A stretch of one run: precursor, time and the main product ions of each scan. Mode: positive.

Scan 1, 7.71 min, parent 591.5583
**Strong [50-100%]** 574.2421, 360.0366, 233.0697, 231.9908
**Medium [15-50%]** 575.2175, 573.2795, 445.0662, 214.9461, 213.9972
**Weak [0-15%]** 361.1617, 332.0656, 314.1210, 271.0813, 234.0921

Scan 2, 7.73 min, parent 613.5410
**Strong [50-100%]** 596.2402, 568.2432
**Medium [15-50%]** 597.2203, 569.2388, 486.1212, 485.0793, 467.1609, 466.1718, 406.9529
**Weak [0-15%]** 595.2191, 485.2474, 468.1092, 389.9853, 354.1106

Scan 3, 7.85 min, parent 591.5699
**Strong [50-100%]** 574.2102, 573.2391, 360.0591, 232.0186
**Medium [15-50%]** 575.2304, 572.1957, 556.1766, 555.1758, 391.9214, 390.9756, 328.0972, 233.0944, 213.9974
**Weak [0-15%]** 444.9840

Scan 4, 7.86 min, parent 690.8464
**Strong [50-100%]** 673.3234, 672.3159, 517.0989
**Medium [15-50%]** 655.3613, 654.3286
**Weak [0-15%]** 674.3075, 671.2637, 656.2727, 511.1705, 505.1082, 375.1275, 357.1455, 301.0979, 247.0385

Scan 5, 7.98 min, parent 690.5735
**Strong [50-100%]** 673.3279, 672.3569, 671.3608, 670.3274, 517.0994
**Medium [15-50%]** 317.0982, 246.9731
**Weak [0-15%]** 655.3328, 654.2894, 653.2835, 528.2017, 527.2198, 505.1637, 442.0806

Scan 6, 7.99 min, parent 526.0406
**Strong [50-100%]** 508.1142, 506.1089, 383.0511, 246.9523
**Medium [15-50%]** 509.1393, 507.0898, 498.1597, 384.0667, 382.1677, 297.9158, 280.0701, 228.9930, 213.9771, 200.9702

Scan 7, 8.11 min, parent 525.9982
**Strong [50-100%]** 506.1502
**Medium [15-50%]** 508.1773, 507.0278, 489.1028, 488.1176, 470.1158
**Weak [0-15%]** 509.1906, 444.0510, 395.1498, 383.1341, 325.9254, 289.8939, 246.9926, 200.9759

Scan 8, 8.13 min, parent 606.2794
**Strong [50-100%]** 588.2599, 560.2554, 247.0144
**Medium [15-50%]** 590.3362, 589.1188, 587.2922, 468.0913, 458.1243, 446.1320, 444.9949, 360.0655, 342.0364, 332.0903, 233.0164

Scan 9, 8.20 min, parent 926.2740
**Strong [50-100%]** 847.6046
**Medium [15-50%]** 865.6099, 848.5922
**Weak [0-15%]** 867.6972, 866.6600, 849.5472, 831.6614, 830.5895, 829.5519, 773.4760, 654.3720, 653.3530, 576.2316, 435.0921

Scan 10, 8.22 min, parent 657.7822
**Strong [50-100%]** 640.2917, 639.3128
**Medium [15-50%]** 642.2935, 641.2859, 622.2785, 511.2131, 451.0625, 426.1026, 398.1264, 282.9865, 231.9925, 213.9566
**Weak [0-15%]** 427.0489, 357.0891

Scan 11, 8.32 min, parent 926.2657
**Strong [50-100%]** 847.6245
**Medium [15-50%]** 865.5964, 848.6173
**Weak [0-15%]** 923.5880, 908.5551, 906.4590, 867.6453, 866.5944, 849.6388, 830.5504, 654.3369, 653.3530, 576.2805, 575.2401

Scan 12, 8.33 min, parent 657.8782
**Strong [50-100%]** 640.3222, 639.3293, 511.2372, 231.9844
**Medium [15-50%]** 641.2088, 623.3061, 622.1500, 512.1096, 428.1273, 426.0582, 375.1763, 357.0695, 301.1109, 283.0312

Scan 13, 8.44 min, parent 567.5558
**Strong [50-100%]** 550.1635, 318.0687
**Medium [15-50%]** 551.2333, 525.2078, 452.8478, 319.0873, 214.0508
**Weak [0-15%]** 549.2783, 549.0554, 453.8798, 421.0743, 353.9543, 300.0521, 232.0529

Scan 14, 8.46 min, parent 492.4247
**Strong [50-100%]** 474.1351
**Medium [15-50%]** 475.1270, 456.1360
**Weak [0-15%]** 476.1956, 473.1291, 457.1066, 438.1065, 432.0218, 317.9772, 300.0429, 293.9767, 275.9830, 257.9723, 231.9196

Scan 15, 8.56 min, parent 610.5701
**Strong [50-100%]** 592.2725
**Medium [15-50%]** 593.2443, 542.1370, 425.0786
**Weak [0-15%]** 540.2080, 525.1621, 524.1472, 481.0757, 463.1849, 426.0527, 413.0342, 407.0398, 395.0733, 314.0972

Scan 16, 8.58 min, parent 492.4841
**Strong [50-100%]** 474.1396
**Medium [15-50%]** 475.0771, 456.1017
**Weak [0-15%]** 476.0387, 473.0906, 457.1502, 439.0062, 431.0020, 334.0533, 328.0133, 294.9523, 229.0516, 204.0533, 165.0306

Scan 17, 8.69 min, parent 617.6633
**Strong [50-100%]** 600.2572
**Medium [15-50%]** 601.2335, 599.2880, 471.1660, 386.1277, 335.1216, 317.1120, 261.1494, 232.0449
**Weak [0-15%]** 453.1358, 358.1237, 282.9956, 262.1075, 214.0480

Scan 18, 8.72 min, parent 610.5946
**Strong [50-100%]** 592.2440
**Medium [15-50%]** 593.1810, 591.2644, 481.0865, 424.9897
**Weak [0-15%]** 599.7301, 542.1837, 482.1762, 435.1069, 412.9158, 407.9636, 394.9748, 352.9905, 314.0341

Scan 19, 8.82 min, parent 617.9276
**Strong [50-100%]** 601.2358, 600.2398, 261.1233
**Medium [15-50%]** 602.2646, 599.2839, 471.1892, 388.0761, 386.0659, 231.9930, 214.0142
**Weak [0-15%]** 450.9710, 335.0908, 317.1110, 282.9842

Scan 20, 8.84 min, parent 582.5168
**Strong [50-100%]** 565.2793, 564.2455, 483.0232, 332.0931, 318.1147, 300.8877
**Medium [15-50%]** 566.0991, 563.1609, 538.9354, 520.0643, 500.9284, 439.1251, 369.1380, 246.8884

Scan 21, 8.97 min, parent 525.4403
**Strong [50-100%]** 508.0398, 507.0408, 493.0710, 475.0926, 449.0230, 383.0959, 218.8888
**Medium [15-50%]** 509.1023, 465.0179, 442.9117, 393.1349, 315.0769, 298.9986, 256.8986

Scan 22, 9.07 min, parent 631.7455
**Strong [50-100%]** 614.2740
**Medium [15-50%]** 615.3052, 613.2730, 485.1316, 400.1345, 331.1141, 275.0923, 232.0197
**Weak [0-15%]** 596.2907, 467.1339, 382.1191, 349.1163, 276.1104, 214.0233

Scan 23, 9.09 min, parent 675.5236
**Strong [50-100%]** 658.3278, 657.3597
**Weak [0-15%]** 660.2690, 659.3305, 641.3034, 640.3118, 631.2898, 546.3168, 529.2509, 511.2859, 507.1079, 444.1020, 231.9723, 213.9986

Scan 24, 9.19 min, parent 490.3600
**Strong [50-100%]** 472.1435, 454.1309
**Medium [15-50%]** 473.1118, 455.1265, 436.1475
**Weak [0-15%]** 456.0965, 437.0594, 316.0193, 298.0410, 291.9915, 274.0191, 255.9923, 247.9397, 229.9911

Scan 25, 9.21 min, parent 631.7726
**Strong [50-100%]** 614.3005, 275.1369
**Medium [15-50%]** 615.2163, 613.3675, 485.2502, 400.1145, 331.0943, 231.9554
**Weak [0-15%]** 616.3144, 596.2302, 451.0038, 402.1074, 372.0542, 282.9594

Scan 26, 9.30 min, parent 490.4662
**Strong [50-100%]** 472.1298, 454.1194
**Medium [15-50%]** 473.1042, 455.0922, 436.1042
**Weak [0-15%]** 474.1135, 456.1322, 437.0978, 316.0101, 298.0169, 291.9593, 273.9405, 255.9335, 247.9841

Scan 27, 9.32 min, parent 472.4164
**Strong [50-100%]** 454.1165
**Medium [15-50%]** 455.0599
**Weak [0-15%]** 456.1393, 358.0827, 341.9893, 317.8707, 316.9621, 316.0164, 314.0118, 273.9472, 248.0047, 235.9846

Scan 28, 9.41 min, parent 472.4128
**Strong [50-100%]** 454.1226
**Medium [15-50%]** 455.1174
**Weak [0-15%]** 456.1417, 436.1585, 357.9452, 343.0681, 341.9886, 316.9962, 316.0409, 273.9077, 247.9553, 235.9556

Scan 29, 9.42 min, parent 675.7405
**Strong [50-100%]** 658.3094, 657.3740
**Medium [15-50%]** 659.3356
**Weak [0-15%]** 641.3309, 640.3272, 639.3875, 511.1441, 451.0349, 426.1087, 375.1307, 301.0710, 282.9636, 231.9970, 214.0156

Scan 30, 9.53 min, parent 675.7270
**Strong [50-100%]** 657.3373
**Medium [15-50%]** 658.3038
**Weak [0-15%]** 660.3379, 659.3577, 656.3973, 641.3820, 640.3275, 639.3558, 511.1809, 405.9645, 404.9630, 301.0948, 232.0022, 213.9618

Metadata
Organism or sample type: Fungi
Mass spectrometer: amaZon X
Preparation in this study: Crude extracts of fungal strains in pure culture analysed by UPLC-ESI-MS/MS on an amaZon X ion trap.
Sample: method: UPLC-ESI-MS/MS, amaZon X; material: crude extract of pure fungal culture; setting: root endosphere isolate
Data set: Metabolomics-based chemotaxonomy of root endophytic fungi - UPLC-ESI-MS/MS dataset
